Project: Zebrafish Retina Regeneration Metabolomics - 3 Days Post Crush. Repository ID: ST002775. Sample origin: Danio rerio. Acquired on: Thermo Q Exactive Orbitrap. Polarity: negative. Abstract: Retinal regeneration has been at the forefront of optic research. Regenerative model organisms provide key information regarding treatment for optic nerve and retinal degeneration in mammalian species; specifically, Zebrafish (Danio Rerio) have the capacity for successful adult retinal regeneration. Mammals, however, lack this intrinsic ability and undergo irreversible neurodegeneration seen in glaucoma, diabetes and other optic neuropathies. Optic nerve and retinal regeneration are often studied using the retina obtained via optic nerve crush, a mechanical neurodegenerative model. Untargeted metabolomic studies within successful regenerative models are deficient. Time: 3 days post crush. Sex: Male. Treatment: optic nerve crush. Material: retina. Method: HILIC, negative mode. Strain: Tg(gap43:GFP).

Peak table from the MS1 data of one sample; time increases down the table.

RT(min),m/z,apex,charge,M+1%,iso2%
2.77,270.004,7.2e4,-,-,-
2.78,329.086,1.3e6,1,12,-
2.78,348.014,2.5e5,-,-,-
2.78,445.149,1.5e5,-,-,-
2.80,312.096,9.3e5,1,15,-
2.80,132.923,6.6e5,-,-,-
2.80,384.026,5.0e5,-,-,-
2.80,132.899,4.4e5,-,-,-
2.80,327.109,3.9e5,-,-,-
2.80,137.891,3.7e5,-,-,-
2.80,97.040,3.7e5,-,-,-
2.80,121.040,2.5e5,-,-,-
2.80,251.068,1.9e5,-,-,-
2.80,293.080,1.8e5,-,-,-
2.80,267.087,1.4e5,-,-,-
2.80,258.045,1.1e5,-,-,-
2.80,107.035,7.9e4,-,-,-
2.80,463.013,7.0e4,-,-,-
2.80,384.154,6.8e4,-,-,-
2.82,174.934,1.2e6,-,-,-
2.82,135.894,1.2e6,-,-,-
2.82,236.060,8.2e5,1,9,-
2.82,186.103,5.0e5,-,-,-
2.82,180.842,3.9e5,-,-,-
2.82,366.016,3.1e5,-,-,-
2.82,91.029,2.7e5,-,-,-
2.82,374.328,1.3e5,-,-,-
2.82,159.066,1.1e5,-,-,-
2.82,197.031,8.5e4,-,-,-
2.84,158.942,2.5e5,-,-,-
2.84,325.066,1.2e5,-,-,-
2.85,119.024,8.7e4,-,-,-
2.87,135.027,1.3e6,-,-,-
2.87,174.934,1.0e6,-,-,-
2.87,217.034,7.7e5,1,8,-
2.87,73.028,6.2e5,-,-,-
2.87,242.030,9.8e4,-,-,-
2.87,479.200,6.6e4,-,-,-
2.89,192.990,1.3e6,1,6,35
2.89,220.048,4.9e5,-,-,-
2.89,235.957,3.7e5,-,-,-
2.89,135.047,3.0e5,-,-,-
2.89,304.087,2.9e5,1,14,-
2.89,135.035,2.7e5,-,-,-
2.89,324.987,2.5e5,-,-,-
2.89,274.950,2.4e5,-,-,-
2.89,220.009,1.9e5,-,-,-
2.89,121.040,1.8e5,-,-,-
2.89,232.962,1.8e5,-,-,-
2.89,362.003,1.5e5,1,39,-
2.89,250.949,1.2e5,-,-,-
2.89,359.005,1.2e5,-,-,-
2.89,220.084,9.8e4,-,-,-
2.89,236.955,9.0e4,-,-,-
2.89,252.946,9.0e4,-,-,-
2.89,380.099,8.6e4,-,-,-
2.89,93.008,8.3e4,-,-,-
2.91,271.070,4.7e5,-,-,-
2.91,309.026,1.8e5,-,-,-
2.91,244.060,1.2e5,-,-,-
2.91,195.087,1.0e5,-,-,-
2.91,303.991,9.6e4,-,-,-
2.91,208.964,7.0e4,-,-,-
2.91,112.022,6.8e4,-,-,-
2.92,92.024,2.2e5,-,-,-
2.92,348.142,2.0e5,-,-,-
2.92,195.052,1.3e5,-,-,-
2.92,134.022,9.9e4,-,-,-
2.92,333.095,7.8e4,-,-,-
2.92,280.037,7.6e4,-,-,-
2.92,140.046,7.6e4,-,-,-
2.92,375.056,7.0e4,-,-,-
2.94,224.102,2.6e5,-,-,-
2.94,110.024,1.9e5,-,-,-
2.94,68.024,1.2e5,-,-,-
2.94,152.035,9.8e4,-,-,-
2.94,116.920,7.6e4,-,-,-
2.96,135.028,1.4e6,-,-,-
2.96,111.019,1.1e6,-,-,-
2.96,834.511,9.3e5,1,56,15
2.96,99.925,5.5e5,-,-,-
2.96,322.989,2.5e5,-,-,-
2.96,235.960,2.3e5,-,-,-
2.96,211.099,2.2e5,-,-,-
2.96,456.173,2.1e5,-,-,-
2.96,312.029,1.9e5,-,-,-
2.96,312.990,1.7e5,-,-,-
2.96,200.056,1.7e5,-,-,-
2.96,289.068,1.6e5,-,-,-
2.96,403.010,1.2e5,-,-,-
2.96,199.097,7.8e4,-,-,-
2.96,196.030,7.5e4,-,-,-
2.96,186.023,6.9e4,-,-,-
2.96,206.082,6.9e4,-,-,-
2.98,210.044,7.0e5,-,-,-
2.98,157.013,3.3e5,-,-,-
2.98,342.988,1.8e5,-,-,-
2.98,236.093,1.7e5,-,-,-
2.98,418.327,1.4e5,-,-,-
2.98,270.012,1.3e5,-,-,-
